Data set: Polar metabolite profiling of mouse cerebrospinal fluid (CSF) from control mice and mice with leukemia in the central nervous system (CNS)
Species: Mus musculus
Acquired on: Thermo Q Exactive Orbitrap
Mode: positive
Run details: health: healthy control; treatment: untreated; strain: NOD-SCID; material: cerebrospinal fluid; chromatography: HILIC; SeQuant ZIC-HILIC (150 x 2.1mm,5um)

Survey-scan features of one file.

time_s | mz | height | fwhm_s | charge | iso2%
583 | 110.057 | 1.4e6 | 13 | - | -
583 | 280.102 | 1.4e6 | 48 | - | -
583 | 247.092 | 1.2e6 | 35 | - | -
583 | 150.076 | 1.1e6 | 16 | - | -
583 | 362.107 | 7.1e5 | 119 | - | -
583 | 261.107 | 5.1e5 | 22 | - | -
583 | 370.133 | 5.0e5 | 43 | - | -
583 | 140.034 | 4.5e5 | 59 | - | -
583 | 254.065 | 2.8e5 | 27 | - | -
583 | 400.086 | 2.8e5 | 30 | - | -
583 | 456.170 | 2.5e5 | 10 | - | -
583 | 311.087 | 2.5e5 | 14 | - | -
583 | 312.070 | 2.4e5 | 16 | - | -
584 | 118.061 | 1.5e6 | 13 | - | -
584 | 377.118 | 1.2e6 | 21 | - | -
584 | 407.081 | 9.7e5 | 18 | - | -
584 | 334.112 | 7.9e5 | 51 | - | -
584 | 438.123 | 7.6e5 | 30 | - | -
584 | 359.107 | 6.5e5 | 62 | - | -
584 | 267.118 | 5.3e5 | 25 | - | -
584 | 314.086 | 5.0e5 | 27 | - | -
584 | 388.086 | 4.9e5 | 37 | - | -
584 | 340.086 | 4.8e5 | 25 | - | -
584 | 433.094 | 4.7e5 | 37 | - | -
584 | 216.063 | 4.5e5 | 11 | - | -
584 | 252.072 | 4.3e5 | 14 | - | -
584 | 432.031 | 4.2e5 | 80 | - | -
584 | 346.112 | 4.2e5 | 48 | - | -
584 | 339.138 | 3.0e5 | 14 | - | -
584 | 313.102 | 2.9e5 | 25 | - | -
584 | 100.039 | 2.8e5 | 33 | - | -
584 | 335.096 | 2.8e5 | 8 | - | -
584 | 315.118 | 2.5e5 | 30 | - | -
586 | 242.076 | 8.2e5 | 13 | - | -
586 | 375.091 | 7.5e5 | 37 | - | -
586 | 452.139 | 6.5e5 | 19 | - | -
586 | 424.144 | 2.6e5 | 41 | - | -
587 | 320.097 | 1.2e6 | 29 | - | -
587 | 247.139 | 1.2e6 | 16 | - | -
587 | 70.065 | 3.9e5 | 56 | - | -
587 | 317.097 | 3.4e5 | 43 | - | -
587 | 428.139 | 2.9e5 | 22 | - | -
587 | 429.063 | 2.5e5 | 10 | - | -
589 | 164.091 | 5.9e5 | 16 | - | -
589 | 400.144 | 4.3e5 | 53 | - | -
589 | 425.043 | 3.9e5 | 14 | - | -
589 | 74.098 | 3.4e5 | 25 | - | -
589 | 436.341 | 3.3e5 | 61 | - | -
589 | 257.148 | 3.3e5 | 10 | - | -
589 | 466.154 | 2.8e5 | 19 | - | -
591 | 252.107 | 1.7e6 | 27 | - | -
591 | 275.039 | 1.4e6 | 14 | - | -
591 | 318.081 | 1.0e6 | 25 | - | -
591 | 153.071 | 5.9e5 | 11 | - | -
591 | 115.086 | 5.2e5 | 14 | - | -
591 | 259.139 | 3.0e5 | 6 | - | -
591 | 318.176 | 3.0e5 | 10 | - | -
591 | 198.084 | 2.9e5 | 6 | - | -
591 | 177.090 | 2.8e5 | 8 | - | -
591 | 294.053 | 2.7e5 | 37 | - | -
591 | 484.165 | 2.2e5 | 21 | - | -
591 | 370.076 | 2.2e5 | 21 | - | -
592 | 113.071 | 2.2e6 | 19 | - | -
592 | 200.103 | 7.0e5 | 14 | - | -
592 | 232.092 | 4.7e5 | 24 | - | -
592 | 225.087 | 4.2e5 | 73 | - | -
592 | 291.118 | 4.1e5 | 45 | - | -
592 | 177.100 | 3.6e5 | 10 | - | -
592 | 89.055 | 3.4e5 | 10 | - | -
592 | 287.123 | 2.5e5 | 13 | - | -
594 | 203.102 | 2.3e6 | 10 | - | -
594 | 309.128 | 2.0e6 | 8 | - | -
594 | 364.123 | 1.4e6 | 37 | - | -
594 | 203.066 | 1.1e6 | 25 | - | -
594 | 249.144 | 1.1e6 | 14 | - | -
594 | 263.123 | 7.3e5 | 13 | - | -
594 | 276.107 | 5.2e5 | 24 | - | -
594 | 107.065 | 4.2e5 | 13 | - | -
594 | 290.050 | 4.0e5 | 16 | - | -
594 | 317.047 | 3.7e5 | 13 | - | -
594 | 212.103 | 3.6e5 | 13 | - | -
594 | 346.075 | 3.1e5 | 21 | - | -
594 | 275.123 | 2.8e5 | 10 | - | -
594 | 414.123 | 2.5e5 | 11 | - | -
594 | 118.122 | 1.9e5 | 11 | - | -
595 | 282.118 | 2.3e6 | 22 | - | -
595 | 110.071 | 2.1e6 | 18 | - | -
595 | 223.118 | 2.0e6 | 13 | - | -
595 | 250.154 | 1.4e6 | 25 | - | -
595 | 312.092 | 1.3e6 | 16 | - | -
595 | 104.107 | 1.2e6 | 18 | - | -
595 | 224.102 | 8.4e5 | 16 | - | -
595 | 164.055 | 8.4e5 | 18 | - | -
595 | 405.100 | 4.7e5 | 29 | - | -
595 | 331.113 | 4.2e5 | 67 | - | -
595 | 242.126 | 3.8e5 | 11 | - | -
595 | 185.184 | 3.3e5 | 64 | - | -
595 | 440.139 | 2.6e5 | 25 | - | -
595 | 190.097 | 2.5e5 | 22 | - | -
597 | 194.066 | 1.1e6 | 30 | - | -
597 | 544.011 | 1.1e6 | 18 | 1 | -
597 | 301.102 | 4.8e5 | 30 | - | -
597 | 246.079 | 2.1e5 | 13 | - | -
599 | 222.097 | 1.4e6 | 53 | - | -
599 | 219.133 | 3.4e5 | 6 | - | -
599 | 282.081 | 2.5e5 | 8 | - | -
599 | 361.123 | 2.4e5 | 14 | - | -
600 | 329.061 | 2.6e6 | 21 | 1 | -
600 | 262.050 | 5.0e5 | 22 | - | -
600 | 218.113 | 4.5e5 | 27 | - | -
600 | 176.082 | 2.9e5 | 30 | - | -
600 | 222.060 | 2.9e5 | 19 | - | -
600 | 374.118 | 2.7e5 | 19 | - | -
600 | 256.030 | 2.4e5 | 10 | - | -
600 | 146.092 | 2.0e5 | 13 | - | -
602 | 143.154 | 2.7e6 | 479 | 1 | -
602 | 139.055 | 1.4e6 | 13 | - | -
602 | 652.052 | 1.1e6 | 32 | 1 | -
602 | 245.065 | 4.4e5 | 57 | - | -
602 | 307.113 | 4.1e5 | 83 | - | -
602 | 134.045 | 3.4e5 | 13 | - | -
602 | 315.010 | 3.4e5 | 13 | - | -
602 | 215.016 | 2.5e5 | 6 | - | -
602 | 112.087 | 2.4e5 | 24 | - | -
602 | 145.061 | 2.1e5 | 8 | - | -
603 | 221.076 | 2.1e6 | 64 | - | -
603 | 299.036 | 1.9e6 | 16 | - | -
603 | 454.118 | 1.2e6 | 16 | 1 | -
603 | 279.118 | 1.2e6 | 21 | - | -
603 | 437.091 | 1.1e6 | 19 | - | -
603 | 175.023 | 2.9e5 | 22 | - | -
603 | 197.044 | 2.2e5 | 6 | - | -
603 | 126.128 | 2.1e5 | 22 | - | -
605 | 247.044 | 1.5e6 | 18 | - | -
605 | 166.063 | 1.4e6 | 18 | - | -
605 | 321.044 | 1.4e6 | 18 | - | -
605 | 602.155 | 1.2e6 | 14 | 1 | -
605 | 176.055 | 1.0e6 | 18 | - | -
605 | 366.083 | 9.9e5 | 16 | - | -
605 | 459.073 | 9.4e5 | 19 | - | -
605 | 482.150 | 7.2e5 | 22 | - | -
605 | 442.118 | 6.0e5 | 18 | - | -
605 | 166.061 | 5.9e5 | 27 | - | -
605 | 305.086 | 5.8e5 | 37 | - | -
605 | 333.139 | 5.0e5 | 11 | - | -
605 | 315.081 | 4.9e5 | 37 | - | -
605 | 201.039 | 4.4e5 | 19 | - | -
605 | 530.054 | 3.4e5 | 8 | - | -
605 | 330.128 | 3.4e5 | 35 | - | -
605 | 171.028 | 3.1e5 | 21 | - | -
605 | 140.010 | 2.7e5 | 6 | - | -
605 | 136.039 | 2.0e5 | 13 | - | -
605 | 339.102 | 1.8e5 | 6 | - | -
607 | 277.150 | 2.1e6 | 14 | 1 | -
607 | 321.053 | 1.0e6 | 13 | - | -
607 | 173.021 | 1.0e6 | 13 | - | -
607 | 271.092 | 7.4e5 | 43 | - | -
607 | 263.076 | 4.6e5 | 59 | - | -
607 | 166.129 | 4.5e5 | 6 | - | -
607 | 98.984 | 3.4e5 | 11 | - | -
607 | 276.090 | 3.0e5 | 27 | - | -
607 | 234.108 | 3.0e5 | 10 | - | -
607 | 84.064 | 2.5e5 | 18 | - | -
608 | 132.102 | 6.9e5 | 75 | - | -
608 | 198.123 | 3.0e5 | 33 | - | -
608 | 273.118 | 2.8e5 | 18 | - | -
610 | 389.070 | 7.7e5 | 27 | - | -
610 | 166.013 | 6.8e5 | 27 | - | -
610 | 175.071 | 5.5e5 | 21 | - | -
610 | 287.158 | 3.8e5 | 14 | - | -
610 | 166.057 | 3.4e5 | 18 | - | -
610 | 146.165 | 3.4e5 | 22 | - | -
610 | 156.085 | 3.2e5 | 27 | - | -
610 | 269.047 | 2.2e5 | 11 | - | -
610 | 239.095 | 2.0e5 | 13 | - | -
611 | 166.077 | 1.6e6 | 27 | - | -
611 | 270.044 | 8.7e5 | 14 | - | -
611 | 339.119 | 4.7e5 | 14 | - | -
611 | 172.108 | 4.4e5 | 14 | - | -
611 | 166.082 | 4.2e5 | 22 | - | -
611 | 341.097 | 4.0e5 | 65 | - | -
611 | 542.134 | 3.8e5 | 16 | - | -
611 | 433.095 | 2.8e5 | 16 | - | -
611 | 183.028 | 2.3e5 | 11 | - | -
613 | 166.063 | 2.3e6 | 19 | - | -
613 | 359.060 | 1.1e6 | 24 | - | -
613 | 248.123 | 9.2e5 | 21 | - | -
613 | 321.128 | 4.3e5 | 80 | - | -
613 | 298.100 | 3.8e5 | 10 | - | -
613 | 275.134 | 3.8e5 | 13 | - | -
613 | 267.097 | 2.7e5 | 13 | - | -
613 | 377.070 | 2.4e5 | 14 | - | -
613 | 417.065 | 2.2e5 | 13 | - | -
613 | 294.118 | 2.0e5 | 11 | - | -
615 | 167.068 | 1.3e6 | 25 | - | -
615 | 279.154 | 8.8e5 | 16 | - | -
615 | 377.106 | 7.5e5 | 11 | - | -
615 | 234.024 | 4.3e5 | 13 | - | -
616 | 166.065 | 1.8e6 | 17 | - | -
618 | 175.082 | 9.3e5 | 14 | - | -
